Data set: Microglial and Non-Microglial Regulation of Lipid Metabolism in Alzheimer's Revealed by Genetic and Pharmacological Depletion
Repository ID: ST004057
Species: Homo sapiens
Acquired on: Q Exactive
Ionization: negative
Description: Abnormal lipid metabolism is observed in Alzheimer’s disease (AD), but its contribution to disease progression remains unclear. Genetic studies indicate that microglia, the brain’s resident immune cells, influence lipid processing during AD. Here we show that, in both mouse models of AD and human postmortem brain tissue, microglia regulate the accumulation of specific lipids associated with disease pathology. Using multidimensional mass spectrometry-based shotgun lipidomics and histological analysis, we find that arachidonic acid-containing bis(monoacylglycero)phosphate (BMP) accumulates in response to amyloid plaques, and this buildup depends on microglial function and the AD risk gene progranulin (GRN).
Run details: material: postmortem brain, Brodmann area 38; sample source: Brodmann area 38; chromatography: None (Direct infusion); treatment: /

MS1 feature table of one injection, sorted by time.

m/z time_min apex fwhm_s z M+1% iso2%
850.515 0.03 9.8e4 4 - - -
817.495 0.03 9.7e4 5 - - -
743.536 0.03 9.5e4 6 - - -
916.609 0.03 7.8e4 15 - - -
878.490 0.04 1.0e5 3 - - -
793.550 0.04 1.0e5 7 - - -
876.579 0.04 9.6e4 3 - - -
804.559 0.04 9.2e4 5 - - -
584.946 0.04 8.3e4 8 - - -
580.358 0.04 7.1e4 7 - - -
790.931 0.04 5.4e4 4 - - -
859.655 0.05 7.3e4 3 - - -
834.613 0.05 6.1e4 4 - - -
593.868 0.06 9.2e4 4 - - -
752.507 0.06 8.6e4 7 - - -
908.529 0.06 7.2e4 3 - - -
844.555 0.06 6.8e4 4 - - -
855.494 0.07 1.0e5 5 - - -
783.531 0.07 1.0e5 8 - - -
826.508 0.07 9.7e4 3 - - -
581.366 0.07 8.6e4 5 2 82 -
873.534 0.07 7.9e4 5 - - -
876.662 0.07 7.8e4 15 - - -
603.266 0.07 6.6e4 8 - - -
709.457 0.10 3.8e4 7 - - -
823.560 0.11 8.8e4 7 - - -
700.980 0.11 6.4e4 7 - - -
854.582 0.11 6.1e4 5 - - -
801.558 0.11 5.8e4 4 - - -
873.633 0.11 5.7e4 2 - - -
872.667 0.12 5.8e4 4 - - -
572.476 0.12 5.7e4 6 - - -
634.942 0.12 5.2e4 3 - - -
665.545 0.12 5.1e4 6 - - -
606.875 0.13 9.9e4 12 2 78 -
664.342 0.13 7.7e4 10 - - -
582.278 0.13 6.6e4 5 - - -
802.511 0.13 6.3e4 7 - - -
741.009 0.13 4.2e4 4 - - -
629.541 0.17 7.8e4 5 - - -
867.507 0.17 5.8e4 5 - - -
623.248 0.17 4.7e4 6 - - -
753.010 0.17 4.4e4 3 - - -
727.368 0.19 6.5e4 6 - - -
682.439 0.19 6.4e4 4 - - -
754.568 0.20 8.8e4 8 - - -
580.358 0.20 8.1e4 4 - - -
862.627 0.20 7.4e4 8 - - -
899.648 0.20 7.4e4 2 - - -
892.921 0.20 7.3e4 7 - - -
794.525 0.20 7.2e4 3 - - -
834.613 0.20 6.5e4 12 - - -
864.603 0.20 6.3e4 4 - - -
697.603 0.20 6.2e4 4 - - -
693.361 0.20 5.6e4 9 - - -
630.535 0.21 6.8e4 6 - - -
909.629 0.21 6.7e4 6 - - -
987.832 0.22 1.1e5 13 - - -
684.600 0.22 1.0e5 5 - - -
700.478 0.22 9.9e4 4 1 64 -
769.528 0.22 9.2e4 15 - - -
582.278 0.22 8.4e4 6 - - -
657.480 0.22 8.1e4 6 - - -
899.556 0.22 8.0e4 5 - - -
819.577 0.22 6.7e4 4 - - -
943.795 0.22 6.6e4 5 - - -
878.620 0.22 6.6e4 4 - - -
723.450 0.22 5.7e4 8 - - -
577.250 0.22 5.2e4 7 - - -
588.488 0.23 1.0e5 6 - - -
893.529 0.23 9.8e4 14 - - -
958.784 0.23 9.7e4 6 - - -
686.851 0.23 9.6e4 8 - - -
564.530 0.23 9.2e4 4 - - -
719.480 0.23 9.0e4 4 - - -
572.476 0.23 8.3e4 5 - - -
607.467 0.24 6.6e4 7 - - -
679.354 0.24 4.2e4 4 - - -
740.239 0.24 4.1e4 4 - - -
858.651 0.25 9.5e4 14 - - -
603.266 0.25 8.6e4 6 - - -
760.543 0.25 7.3e4 6 - - -
700.980 0.25 7.0e4 3 - - -
878.621 0.25 6.3e4 6 - - -
720.853 0.25 6.1e4 3 - - -
680.568 0.25 5.8e4 3 - - -
842.498 0.25 5.4e4 4 - - -
844.555 0.26 7.7e4 10 - - -
593.231 0.26 7.2e4 18 - - -
626.945 0.28 4.7e4 4 - - -
710.616 0.28 3.6e4 3 - - -
823.575 0.29 8.5e4 6 - - -
827.511 0.29 5.0e4 4 - - -
682.439 0.29 4.3e4 3 - - -
609.283 0.30 4.7e4 6 - - -
645.444 0.30 3.7e4 3 - - -
857.602 0.31 7.8e4 3 - - -
660.547 0.31 7.3e4 17 - - -
843.509 0.31 5.2e4 6 - - -
629.541 0.35 7.5e4 3 - - -
723.489 0.35 5.3e4 3 - - -
634.331 0.35 4.7e4 3 - - -
817.528 0.35 3.8e4 3 - - -
617.365 0.36 8.4e4 11 - - -
872.666 0.36 6.9e4 13 - - -
724.443 0.36 5.1e4 3 - - -
808.659 0.36 5.1e4 6 - - -
606.875 0.37 7.7e4 12 - - -
659.379 0.37 6.7e4 2 - - -
752.507 0.37 7.7e4 3 - - -
698.507 0.37 6.7e4 6 - - -
891.595 0.37 6.6e4 8 - - -
771.388 0.37 5.4e4 4 - - -
826.670 0.38 1.0e5 6 - - -
874.646 0.38 1.0e5 13 - - -
856.599 0.38 9.8e4 9 - - -
597.470 0.38 9.7e4 8 - - -
850.515 0.38 9.1e4 5 - - -
618.372 0.38 8.9e4 8 - - -
887.472 0.38 8.8e4 2 - - -
604.357 0.38 8.7e4 5 - - -
745.552 0.38 8.3e4 5 - - -
899.556 0.38 7.7e4 9 - - -
559.467 0.38 6.9e4 5 - - -
647.459 0.38 6.7e4 2 - - -
903.492 0.38 6.3e4 6 - - -
801.557 0.38 6.3e4 4 - - -
916.609 0.38 6.1e4 11 - - -
557.330 0.38 5.5e4 10 - - -
625.249 0.38 5.5e4 11 - - -
862.627 0.38 5.3e4 9 - - -
897.578 0.39 9.5e4 9 - - -
905.510 0.39 8.8e4 5 - - -
782.490 0.39 7.7e4 8 - - -
992.915 0.39 7.6e4 5 - - -
607.467 0.39 7.0e4 6 - - -
768.539 0.39 7.0e4 4 - - -
684.600 0.39 5.0e4 8 - - -
858.462 0.39 4.1e4 5 - - -
651.401 0.41 5.4e4 7 - - -
834.613 0.42 4.8e4 4 - - -
731.499 0.44 3.6e4 7 - - -
766.509 0.45 8.8e4 9 - - -
876.662 0.45 5.6e4 5 - - -
858.614 0.46 6.9e4 3 - - -
759.494 0.46 5.9e4 4 - - -
691.521 0.46 5.8e4 5 - - -
946.656 0.46 5.2e4 12 - - -
757.246 0.46 5.0e4 3 - - -
657.480 0.47 1.0e5 3 - - -
887.471 0.47 9.7e4 6 - - -
788.778 0.47 9.1e4 10 - - -
805.535 0.47 8.5e4 7 - - -
720.853 0.47 7.4e4 3 - - -
908.529 0.47 7.3e4 6 - - -
872.565 0.47 7.3e4 8 - - -
787.943 0.47 5.4e4 4 - - -
673.388 0.47 5.3e4 6 - - -
861.586 0.47 5.2e4 4 - - -
768.507 0.47 5.0e4 3 - - -
701.487 0.48 9.7e4 7 - - -
753.011 0.48 6.0e4 8 - - -
858.464 0.48 4.6e4 4 - - -
576.949 0.49 6.1e4 5 - - -
851.519 0.51 5.6e4 8 - - -
781.512 0.51 1.0e5 14 - - -
618.373 0.51 7.5e4 7 - - -
864.643 0.52 8.4e4 4 - - -
742.933 0.52 6.8e4 6 - - -
625.249 0.52 6.5e4 9 - - -
723.489 0.52 5.9e4 8 - - -
766.564 0.53 6.8e4 9 - - -
753.556 0.56 8.5e4 2 - - -
700.494 0.56 7.1e4 3 - - -
567.530 0.56 6.9e4 6 - - -
859.654 0.56 6.2e4 10 - - -
812.654 0.56 5.8e4 4 - - -
843.531 0.57 9.8e4 17 - - -
709.937 0.57 9.6e4 4 - - -
681.467 0.57 8.7e4 4 - - -
673.388 0.57 8.6e4 10 - - -
659.941 0.57 8.5e4 5 - - -
878.621 0.57 7.2e4 2 - - -
700.981 0.59 8.9e4 6 - - -
603.266 0.59 8.9e4 6 - - -
592.943 0.59 7.5e4 3 - - -
864.603 0.59 6.8e4 18 - - -
906.651 0.59 6.4e4 4 - - -
870.467 0.59 5.4e4 4 - - -
909.627 0.60 1.0e5 4 - - -
665.330 0.60 8.2e4 8 - - -
592.860 0.60 7.2e4 7 - - -
799.561 0.60 6.8e4 7 - - -
858.463 0.61 8.5e4 3 - - -
567.530 0.61 8.3e4 5 - - -
572.475 0.61 7.3e4 8 - - -
745.551 0.61 6.9e4 5 - - -
577.250 0.61 6.9e4 3 - - -
724.522 0.61 6.3e4 4 - - -
729.009 0.61 6.2e4 4 - - -
698.506 0.61 6.1e4 4 - - -
824.571 0.62 1.0e5 16 - - -
819.577 0.62 1.0e5 14 - - -
597.469 0.62 9.1e4 3 - - -
814.590 0.62 9.1e4 5 - - -
844.555 0.62 7.1e4 18 - - -
775.928 0.62 5.6e4 5 - - -
874.646 0.62 5.6e4 6 - - -
788.586 0.63 8.6e4 8 - - -
629.485 0.63 6.6e4 4 - - -
842.925 0.64 9.5e4 3 - - -
771.388 0.64 7.7e4 9 - - -
843.510 0.64 7.6e4 5 - - -
686.851 0.64 7.4e4 6 - - -
642.940 0.64 7.2e4 2 - - -
805.534 0.64 5.4e4 4 - - -
665.567 0.64 4.5e4 5 - - -
750.475 0.64 4.3e4 5 - - -
580.266 0.64 7.9e4 6 - - -
623.485 0.64 5.5e4 6 - - -
741.010 0.65 7.1e4 8 - - -
846.631 0.65 6.8e4 7 - - -
851.520 0.65 6.0e4 7 - - -
842.498 0.65 5.6e4 3 - - -
630.372 0.65 5.2e4 5 - - -
671.459 0.65 4.6e4 4 - - -
840.525 0.65 4.0e4 5 - - -
921.841 0.67 6.7e4 5 - - -
632.324 0.67 4.2e4 6 - - -
766.509 0.68 9.0e4 9 - - -
686.851 0.70 8.1e4 3 - - -
682.440 0.70 6.3e4 8 - - -
617.867 0.71 7.2e4 4 2 108 -
908.529 0.71 7.1e4 6 - - -
801.557 0.71 4.5e4 6 - - -
698.965 0.72 1.0e5 6 - - -
600.488 0.72 9.9e4 14 - - -
592.943 0.72 9.6e4 12 - - -
551.184 0.72 7.9e4 12 - - -
770.564 0.72 7.8e4 7 - - -
580.267 0.72 7.7e4 2 - - -
647.611 0.72 7.6e4 6 - - -
719.481 0.72 6.9e4 9 - - -
665.572 0.72 6.6e4 4 - - -
893.636 0.72 5.3e4 3 - - -
724.521 0.73 7.8e4 11 - - -
607.467 0.73 7.6e4 9 - - -
958.784 0.75 1.1e5 9 - - -
783.530 0.75 9.8e4 4 - - -
565.533 0.75 7.9e4 3 - - -
761.545 0.75 7.4e4 10 - - -
792.522 0.75 7.2e4 7 - - -
723.490 0.75 7.1e4 22 - - -
768.542 0.75 6.4e4 4 - - -
799.560 0.75 6.2e4 6 - - -
893.529 0.75 5.2e4 13 - - -
603.317 0.76 1.0e5 8 - - -
684.535 0.76 9.6e4 8 - - -
930.661 0.76 9.3e4 13 - - -
820.541 0.76 9.1e4 11 - - -
782.491 0.76 8.9e4 6 - - -
899.557 0.76 8.5e4 6 - - -
680.568 0.76 8.4e4 4 - - -
659.940 0.76 7.9e4 4 - - -
759.495 0.76 7.8e4 24 - - -
691.522 0.76 7.6e4 6 - - -
608.279 0.77 7.8e4 5 - - -
698.506 0.77 6.8e4 5 - - -
588.488 0.78 7.9e4 10 - - -
742.933 0.78 6.7e4 9 - - -
618.372 0.79 8.6e4 8 - - -
593.231 0.79 7.3e4 3 - - -
788.297 0.80 8.4e4 9 - - -
686.851 0.80 8.2e4 5 - - -
617.365 0.80 8.0e4 10 - - -
846.632 0.80 8.0e4 10 - - -
861.587 0.80 7.6e4 4 - - -
580.267 0.80 7.6e4 4 - - -
906.651 0.80 5.9e4 6 - - -
874.646 0.80 5.9e4 3 - - -
789.134 0.80 5.8e4 5 - - -
943.794 0.80 5.5e4 4 - - -
979.557 0.80 5.0e4 5 - - -
879.493 0.80 4.3e4 2 - - -
888.661 0.81 1.0e5 14 - - -
891.595 0.81 7.3e4 7 - - -
827.674 0.81 7.2e4 6 - - -
899.648 0.81 7.0e4 10 - - -
781.513 0.82 1.1e5 5 - - -
701.487 0.82 1.0e5 3 - - -
788.777 0.82 1.0e5 32 - - -
905.510 0.82 9.9e4 3 - - -
802.513 0.82 9.4e4 4 - - -
692.936 0.82 8.1e4 6 - - -
831.588 0.82 7.1e4 5 - - -
642.940 0.83 9.8e4 4 - - -
820.556 0.83 8.9e4 15 - - -
580.860 0.83 7.8e4 5 2 106 -
582.278 0.83 7.5e4 5 - - -
876.662 0.83 5.7e4 9 - - -
659.379 0.84 9.5e4 16 - - -
574.309 0.84 9.0e4 6 - - -
809.663 0.84 7.3e4 15 - - -
794.498 0.84 6.7e4 12 - - -
759.973 0.84 6.4e4 6 - - -
750.475 0.84 5.7e4 5 - - -
581.509 0.84 5.3e4 4 - - -
893.637 0.85 4.9e4 6 - - -
724.426 0.85 4.9e4 4 - - -
664.341 0.86 6.9e4 11 - - -
899.557 0.86 6.3e4 9 - - -
872.667 0.87 6.2e4 5 - - -
559.199 0.87 5.2e4 12 - - -
788.488 0.88 1.0e5 5 - - -
872.565 0.88 7.3e4 7 - - -
565.277 0.88 7.1e4 12 - - -
700.494 0.88 6.4e4 6 - - -
874.646 0.88 6.0e4 7 - - -
717.520 0.88 5.7e4 5 - - -
887.471 0.90 9.3e4 6 - - -
727.368 0.90 7.1e4 9 - - -
691.521 0.90 6.1e4 6 - - -
723.450 0.90 5.1e4 13 - - -
823.561 0.91 9.2e4 6 - - -
901.536 0.91 8.8e4 20 - - -
760.941 0.91 7.8e4 10 - - -
849.633 0.92 1.0e5 4 - - -
745.551 0.92 9.2e4 7 - - -
858.462 0.92 8.0e4 11 - - -
854.489 0.92 6.0e4 5 - - -
581.236 0.92 4.6e4 4 - - -
804.532 0.92 8.9e4 4 - - -
799.530 0.92 7.9e4 4 - - -
834.613 0.93 5.9e4 9 - - -
840.600 0.93 4.9e4 5 - - -
774.558 0.93 4.2e4 5 - - -
815.590 0.94 4.5e4 4 - - -
680.569 0.97 4.7e4 5 - - -
585.483 0.98 9.8e4 6 - - -
878.489 0.98 6.5e4 10 - - -
867.508 0.98 5.7e4 4 - - -
720.853 0.98 5.5e4 5 - - -
893.635 0.98 4.4e4 4 - - -
724.521 0.99 9.6e4 2 - - -
750.475 0.99 8.2e4 3 - - -
788.488 0.99 7.4e4 4 - - -
651.401 0.99 6.6e4 5 - - -
724.426 0.99 5.7e4 3 - - -
821.546 0.99 1.1e5 6 - - -
583.452 0.99 8.1e4 10 - - -
760.543 0.99 7.5e4 12 - - -
792.523 0.99 6.8e4 9 - - -
876.662 0.99 6.8e4 5 - - -
828.453 0.99 6.4e4 10 - - -
617.351 0.99 3.5e4 5 - - -
906.651 1.00 8.5e4 6 - - -
854.580 1.00 8.3e4 6 - - -
908.529 1.00 8.2e4 5 - - -
858.463 1.03 1.0e5 5 - - -
820.541 1.03 9.6e4 5 - - -
593.867 1.03 9.5e4 4 - - -
747.490 1.03 9.1e4 6 - - -
827.674 1.03 9.0e4 10 - - -
581.366 1.03 8.6e4 6 - - -
992.914 1.03 8.3e4 5 - - -
609.944 1.03 6.9e4 5 - - -
723.490 1.03 6.2e4 6 - - -
580.266 1.03 6.1e4 10 - - -
592.358 1.04 1.0e5 4 - - -
701.486 1.04 9.6e4 5 - - -
792.929 1.04 9.2e4 8 - - -
591.223 1.04 6.4e4 6 - - -
756.375 1.05 6.7e4 8 - - -
682.440 1.05 6.2e4 8 - - -
605.400 1.05 5.0e4 4 - - -
686.851 1.05 8.4e4 4 - - -
659.379 1.06 9.0e4 5 - - -
559.948 1.06 8.5e4 12 - - -
788.297 1.06 7.5e4 19 - - -
826.933 1.06 6.6e4 10 - - -
580.358 1.06 6.5e4 4 - - -
608.280 1.07 1.0e5 12 - - -
814.587 1.07 1.0e5 8 - - -
854.580 1.07 9.4e4 11 - - -
909.627 1.07 9.1e4 4 - - -
559.467 1.07 7.8e4 21 - - -
895.621 1.07 7.2e4 4 - - -
717.520 1.07 7.1e4 7 - - -
683.495 1.07 6.9e4 9 - - -
889.664 1.07 5.7e4 3 - - -
581.509 1.07 5.1e4 8 - - -
891.596 1.08 5.8e4 6 - - -
846.632 1.10 7.2e4 8 - - -
579.273 1.11 1.1e5 9 - - -
892.923 1.11 5.3e4 4 - - -
698.506 1.11 4.9e4 3 - - -
618.373 1.12 9.0e4 5 - - -
823.575 1.12 7.0e4 9 - - -
958.784 1.12 5.4e4 6 - - -
752.842 1.12 4.0e4 3 - - -
